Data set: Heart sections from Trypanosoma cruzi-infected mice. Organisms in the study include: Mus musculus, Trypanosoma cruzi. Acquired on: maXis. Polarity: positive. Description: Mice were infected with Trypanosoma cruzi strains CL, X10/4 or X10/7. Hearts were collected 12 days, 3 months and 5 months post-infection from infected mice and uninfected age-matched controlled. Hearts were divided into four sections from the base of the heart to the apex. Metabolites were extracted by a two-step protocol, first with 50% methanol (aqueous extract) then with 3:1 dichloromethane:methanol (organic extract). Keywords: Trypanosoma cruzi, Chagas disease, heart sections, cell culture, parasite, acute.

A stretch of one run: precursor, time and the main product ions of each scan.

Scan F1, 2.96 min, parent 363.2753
171.016 999
155.020 327
149.025 265
172.015 126
137.010 122
119.001 96
175.023 86
82.043 81
251.151 81
121.021 80
139.024 80
283.059 71
261.078 67
153.003 62
158.005 62
181.085 62
180.121 60
189.018 60
228.938 60
345.294 58
172.990 55
190.999 55
237.059 55
95.082 54
122.992 54
166.951 54
104.060 52
123.078 52

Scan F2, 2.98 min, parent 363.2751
171.016 999
155.020 505
153.004 254
172.018 134
154.005 102
156.999 96
137.008 92
138.007 91
121.010 83
149.027 83
363.278 82
75.027 76
179.008 72
156.015 69
173.003 59
248.981 57
165.060 55
211.029 53
138.988 52
133.064 50
146.070 49
157.128 48
171.068 48
94.901 47
95.085 47
133.972 47
138.098 47
233.007 45

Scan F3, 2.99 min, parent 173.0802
90.905 999
149.940 711
126.927 501
131.930 346
167.953 321
108.914 296
113.965 216
118.911 191
91.057 166
132.972 166
130.970 159
150.978 159
113.029 151
122.011 148
95.015 130
97.066 130
159.071 123
78.997 119
82.053 115
138.993 115
147.057 115
92.905 112
98.992 112
149.987 112
110.912 108
121.064 101
99.006 90
148.010 90

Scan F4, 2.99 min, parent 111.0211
96.011 999
87.006 837
97.011 247
108.959 233
106.016 230
105.015 113
90.949 95
99.948 72
88.954 66
78.000 36
98.007 34
107.015 32
85.005 26

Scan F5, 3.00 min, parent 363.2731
171.014 999
155.021 582
137.009 464
153.005 235
173.011 159
149.022 142
251.153 129
157.012 115
172.013 113
175.012 110
186.934 105
75.027 101
138.990 99
252.162 87
264.976 87
281.214 82
94.039 75
104.984 72
175.115 72
200.016 70
83.051 69
251.044 69
95.052 65
251.126 65
129.072 63
161.043 63
95.084 62
108.957 62

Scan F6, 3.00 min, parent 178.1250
91.054 999
119.048 540
95.008 410
113.965 301
90.951 220
96.008 198
84.962 175
104.016 166
99.001 162
109.104 158
134.041 153
149.094 153
155.999 153
178.123 153
160.983 149
106.042 144
108.984 144
120.052 135
100.917 130
155.019 130
107.060 112
133.951 108
148.975 103
155.090 95
166.946 95
131.001 90
130.976 81
86.003 77

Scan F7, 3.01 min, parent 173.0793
90.904 999
149.943 507
122.023 241
151.936 222
108.912 220
131.932 205
92.901 200
79.023 195
128.926 193
79.055 152
84.959 152
131.976 142
173.079 125
140.030 111
132.958 101
167.998 99
75.028 97
124.991 87
127.000 87
127.959 87
152.987 87
133.021 84
97.002 82
160.094 82
132.931 77
108.954 75
119.002 72
132.004 72

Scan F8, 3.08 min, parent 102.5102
100.008 999
91.002 664
79.024 329
89.025 309
86.017 230
88.024 184
96.939 158
85.065 105

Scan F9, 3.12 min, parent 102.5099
88.024 999
90.950 507
91.999 507
93.947 478
85.029 376
79.020 275

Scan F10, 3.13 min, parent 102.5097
88.026 999
91.002 765
98.956 486
91.999 420
100.008 373
101.006 373
74.976 345
74.933 177
97.028 149

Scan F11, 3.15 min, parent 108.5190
96.010 999
87.006 726
86.008 168
95.014 86
99.949 72
105.014 69
90.948 37
78.000 23
88.953 22
85.985 22

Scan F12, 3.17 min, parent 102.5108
80.915 999
74.939 945
101.004 945
100.029 918
90.997 837
85.031 702
97.026 675
81.115 540

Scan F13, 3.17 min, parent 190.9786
121.968 999
105.967 443
79.022 380
93.040 263
166.994 244
155.046 214
147.118 205
137.011 190
172.996 180
119.001 175
123.962 171
169.036 166
148.083 161
94.068 156
114.067 156
186.959 156
107.958 151
133.963 151
105.070 146
160.971 146
107.855 141
168.053 136
117.079 132
144.950 132
144.996 132
134.974 127
74.978 122
132.958 122

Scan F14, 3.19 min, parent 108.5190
96.011 999
87.006 894
95.013 172
105.016 154
86.008 113
99.950 70
78.000 58
90.950 48
97.011 38
106.015 34
100.944 24
88.951 22

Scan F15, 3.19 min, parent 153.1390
153.140 999
108.963 129
95.009 120
90.950 99
131.975 83
96.081 76
81.070 62
137.028 62
115.006 58
97.067 56
146.986 56
95.047 49
147.034 49
107.959 46
94.903 44
111.939 41
113.963 41
107.059 37
133.953 37
125.110 28

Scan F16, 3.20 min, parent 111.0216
96.010 999
87.005 836
97.011 271
106.015 233
90.948 186
108.959 168
105.015 116
99.950 93
88.006 76
78.001 73
98.009 59
107.013 55
100.944 26
88.953 23
106.964 20

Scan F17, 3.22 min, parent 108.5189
96.011 999
87.006 760
95.012 213
105.016 183
99.949 93
90.949 92
86.008 64
77.999 55
104.016 21

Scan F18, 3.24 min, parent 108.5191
96.011 999
87.005 965
95.013 106
90.947 84
99.950 57
86.008 57
78.001 53
105.017 48
84.005 38
106.964 33
106.016 25

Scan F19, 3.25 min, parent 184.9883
116.972 999
117.981 484
90.949 234
127.976 189
102.957 175
148.962 167
113.969 156
108.960 150
95.018 145
126.964 134
119.961 128
128.966 128
109.103 122
154.957 120
97.973 117
167.066 117
114.964 109
132.984 109
137.984 106
131.978 97
168.965 97
171.015 95
131.089 89
136.949 86
156.983 83
104.063 72
149.098 72
176.941 72

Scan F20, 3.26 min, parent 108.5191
96.011 999
87.005 891
105.017 188
95.013 163
86.007 148
99.950 107
90.950 94
106.018 42
90.905 31
78.000 25
106.964 20

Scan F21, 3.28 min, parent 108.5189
96.011 999
87.006 892
90.949 155
86.008 141
105.016 128
95.013 90
99.950 53
78.001 52
97.012 52
84.007 37
90.903 24
104.018 21
74.999 21
95.047 20

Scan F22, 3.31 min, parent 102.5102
91.002 999
100.009 970
93.955 470
97.025 441
99.008 441
98.940 353

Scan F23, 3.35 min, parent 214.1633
79.022 999
131.931 839
90.905 639
77.006 598
129.050 442
149.941 442
126.923 301
92.902 297
120.960 265
80.021 246
77.037 228
208.886 210
199.104 205
117.075 192
142.083 192
186.054 178
179.101 164
84.965 160
191.149 160
81.019 155
110.917 155
155.087 155
75.025 146
93.030 146
112.961 146
144.956 146
124.924 141
121.069 137

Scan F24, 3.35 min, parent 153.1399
153.141 999
96.083 183
90.949 157
80.030 78
120.035 66
114.094 60
107.950 54
111.968 54
83.930 52
98.083 52
138.114 51
124.099 49
128.052 48
93.900 43
130.967 37
125.111 32
100.947 28
131.977 26
135.927 23

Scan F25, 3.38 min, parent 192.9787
107.050 999
109.960 390
107.956 302
123.962 302
135.045 278
144.961 239
91.961 219
129.948 219
188.922 214
148.980 205
134.030 195
184.989 190
108.902 185
92.053 180
176.056 180
133.064 171
115.961 166
106.982 161
99.045 156
99.004 151
121.064 141
125.971 136
131.948 136
136.051 132
108.054 127
164.985 117
168.951 117
169.014 112

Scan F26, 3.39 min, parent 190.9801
121.968 999
90.949 272
126.937 272
149.098 264
105.962 256
81.068 140
102.949 140
107.925 132
128.021 132
164.954 132
105.072 128
108.902 124
144.982 124
163.891 124
87.042 120
166.163 120
118.947 116
79.025 111
90.908 111
109.080 107
136.953 107
142.980 107
164.838 107
165.145 107
116.974 103
144.948 99
107.053 87
123.965 74

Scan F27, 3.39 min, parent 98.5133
96.010 999
90.949 582
87.006 579
97.011 245
95.014 176
88.007 87
91.948 76
88.956 62
84.006 55
86.122 43
87.066 31
93.859 25
96.119 22

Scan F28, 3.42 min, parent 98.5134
90.949 999
96.011 979
87.005 960
97.012 222
85.004 91
88.952 73
77.999 48
74.954 39
78.985 38
88.010 38
94.009 32
84.002 29
93.012 29

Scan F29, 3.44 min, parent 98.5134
96.011 999
87.005 701
90.949 523
97.011 167
78.004 80
88.006 71
86.007 48
85.002 46
88.953 43
93.009 33
95.053 29
89.940 28
87.042 27
74.953 25

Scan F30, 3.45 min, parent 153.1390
153.141 999
96.082 154
90.949 95
113.968 94
136.015 69
145.065 60
131.976 55
146.946 55
94.900 54
102.952 52
125.110 49
110.920 34
148.975 34
79.054 28
109.915 18

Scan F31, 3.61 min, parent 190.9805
121.966 999
105.965 391
123.966 374
110.077 170
90.905 153
117.074 139
164.983 139
74.954 122
87.044 119
144.979 116
105.072 112
81.072 109
82.946 102
106.960 95
117.960 95
185.960 85
125.944 82
147.992 82
122.971 78
121.937 75
108.901 68
161.933 65

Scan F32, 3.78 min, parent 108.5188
96.010 999
87.006 933
105.017 174
86.008 172
90.949 121
95.014 109
93.011 65
97.013 56
99.948 40
88.005 37
106.015 37
97.951 29
98.012 27
85.007 25
89.103 24
77.999 23

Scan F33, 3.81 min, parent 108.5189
96.010 999
87.005 965
105.015 215
95.013 147
86.008 144
90.949 125
97.953 49
97.012 45
78.002 41
95.986 34
92.948 31
98.951 27

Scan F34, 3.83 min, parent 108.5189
96.011 999
87.006 779
95.014 134
86.007 115
105.016 115
90.948 112
84.005 51
106.017 43
97.012 37
99.947 35
104.019 30
78.000 27
93.007 24
97.951 22

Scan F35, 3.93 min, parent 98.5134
96.011 999
90.949 738
87.006 500
97.011 429
77.999 158
86.008 129
74.938 110
93.000 71
94.008 71
91.948 67
93.956 63
88.952 52
92.948 38

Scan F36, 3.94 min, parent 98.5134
96.010 999
87.005 817
97.012 399
90.948 336
88.006 233
86.010 210
93.008 143
84.003 110
85.003 103
93.114 51
94.013 51
86.983 46
92.014 43

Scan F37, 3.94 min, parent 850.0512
807.997 999
184.075 269
95.086 161
584.194 106
809.010 105
359.951 100
451.961 98
245.937 79
350.073 79
563.972 79
355.078 74
389.901 73
523.953 72
446.043 71
81.072 68
431.953 64
317.944 63
662.627 62
192.013 59
247.928 59
254.911 58
131.091 56
338.115 56
240.050 54
97.107 53
513.825 53
246.921 51
374.930 51

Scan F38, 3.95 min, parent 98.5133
96.011 999
90.948 711
87.006 585
97.011 275
93.010 129
88.009 121
92.951 88
94.013 82
84.946 79
88.952 74
96.914 59
74.998 48
95.013 40
75.046 35
94.942 33

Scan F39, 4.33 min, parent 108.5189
87.006 999
96.010 918
97.011 210
84.004 207
86.008 199
106.015 188
107.015 141
105.018 126
90.947 103
78.103 98
75.001 83
74.933 68
97.951 56
100.945 54
98.940 43
99.951 39

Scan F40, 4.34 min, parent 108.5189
96.009 999
87.005 963
97.013 459
95.011 357
106.017 339
85.007 228
86.009 131
98.954 131
106.960 122
91.009 106
74.998 97
102.017 97
87.064 93
98.013 86
99.947 86
90.949 84
93.010 82
97.955 77
79.046 73
88.951 73
92.954 73
104.019 71
82.937 58

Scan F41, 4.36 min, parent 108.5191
96.010 999
87.005 910
84.005 327
88.007 213
95.013 186
106.015 182
97.009 179
105.016 108
99.949 101
85.009 72
105.066 72
92.049 60
93.057 60
93.010 58
86.005 57
89.950 50
97.954 48
92.947 46
96.131 38
102.954 38
106.966 33
105.114 29

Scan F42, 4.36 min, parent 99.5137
97.011 999
87.005 395
88.004 360
96.008 175
93.946 130
83.088 120
98.006 100

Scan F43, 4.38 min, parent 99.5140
97.010 999
96.010 480
88.006 340
89.006 126
98.009 101
92.033 78
93.958 71
92.947 59
74.937 48
83.083 40

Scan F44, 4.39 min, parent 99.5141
97.012 999
88.008 436
76.932 249
96.011 245
98.005 215
92.950 205
74.939 184
89.002 126
82.940 123
94.945 119
97.039 106
80.941 99
87.004 89
83.087 85
84.945 85

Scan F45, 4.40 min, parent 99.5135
97.012 999
90.949 349
98.007 284
92.950 253
96.010 172
88.004 168
93.956 107
92.868 98
93.999 81
94.941 79
83.088 65
76.936 41
87.006 28

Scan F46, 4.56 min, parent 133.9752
123.969 999
92.949 641
79.055 520
74.940 350
118.964 269
110.018 206
93.068 177
106.034 136
107.051 136
99.007 122
116.982 122
119.961 107
100.939 103
120.969 100
128.964 96
110.960 81
82.937 77
94.941 74

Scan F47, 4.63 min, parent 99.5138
97.011 999
92.950 201
81.020 135
98.008 108
83.088 95
85.092 85
94.944 83
88.015 80
84.947 73
96.011 70
96.944 58

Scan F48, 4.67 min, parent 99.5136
97.012 999
88.004 797
98.011 286

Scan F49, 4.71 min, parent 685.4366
685.433 999
184.071 144
93.072 92
328.089 87
226.044 64
440.214 64
123.116 62
299.060 61
266.769 60
288.914 60
599.951 59
98.983 57
233.169 57
311.297 57
173.032 56
441.214 55
249.071 52
503.381 52
83.047 50
123.080 50
97.091 49
160.987 47
341.299 47
496.193 47
96.090 46
119.051 46
120.083 46
234.070 46

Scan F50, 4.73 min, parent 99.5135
97.011 999
98.009 230
94.946 192
93.957 181
92.951 170
80.940 132

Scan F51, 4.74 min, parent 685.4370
685.435 999
81.072 117
109.105 114
440.214 111
97.064 107
609.401 105
133.101 104
283.263 99
435.349 96
327.079 82
184.077 77
83.087 71
171.015 70
278.018 67
155.016 64
191.181 64
496.274 64
211.067 61
248.021 59
683.417 59
498.368 58
83.053 56
161.137 56
534.036 56
91.059 53
242.930 53
339.235 53
147.116 52
